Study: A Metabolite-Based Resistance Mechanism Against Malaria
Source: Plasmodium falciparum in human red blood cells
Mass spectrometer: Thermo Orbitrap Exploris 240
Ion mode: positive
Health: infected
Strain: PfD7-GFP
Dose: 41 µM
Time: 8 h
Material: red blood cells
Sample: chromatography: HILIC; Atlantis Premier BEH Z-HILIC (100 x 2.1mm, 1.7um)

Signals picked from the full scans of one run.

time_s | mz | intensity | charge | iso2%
867 | 754.399 | 6.9e4 | - | -
868 | 794.736 | 1.5e5 | - | -
868 | 890.173 | 1.4e5 | - | -
868 | 793.891 | 1.2e5 | 1 | -
868 | 843.275 | 1.1e5 | - | -
868 | 837.772 | 1.0e5 | 3 | -
868 | 844.055 | 9.5e4 | - | -
868 | 278.063 | 8.9e4 | - | -
868 | 839.333 | 8.6e4 | 2 | -
868 | 243.026 | 6.4e4 | - | -
869 | 721.238 | 3.5e5 | - | -
869 | 889.997 | 2.3e5 | - | -
869 | 846.719 | 2.3e5 | - | -
869 | 887.230 | 1.5e5 | - | -
869 | 844.719 | 1.5e5 | - | -
869 | 842.887 | 1.4e5 | - | -
869 | 850.558 | 1.3e5 | - | -
869 | 888.644 | 1.0e5 | - | -
869 | 889.174 | 1.0e5 | - | -
869 | 225.015 | 1.0e5 | - | -
869 | 888.703 | 1.0e5 | - | -
869 | 848.385 | 9.7e4 | - | -
869 | 805.686 | 9.3e4 | - | -
869 | 845.662 | 8.6e4 | - | -
869 | 98.968 | 5.3e4 | - | -
870 | 894.171 | 1.6e5 | - | -
870 | 857.668 | 1.4e5 | - | -
870 | 798.473 | 1.3e5 | - | -
870 | 837.163 | 1.3e5 | - | -
870 | 844.887 | 1.3e5 | - | -
870 | 846.998 | 1.2e5 | - | -
870 | 846.830 | 1.2e5 | - | -
870 | 124.039 | 1.1e5 | - | -
870 | 796.525 | 9.9e4 | - | -
870 | 792.364 | 9.6e4 | - | -
870 | 885.742 | 9.0e4 | - | -
870 | 331.147 | 8.3e4 | - | -
871 | 896.290 | 1.6e5 | - | -
871 | 885.686 | 1.4e5 | - | -
871 | 893.641 | 1.3e5 | - | -
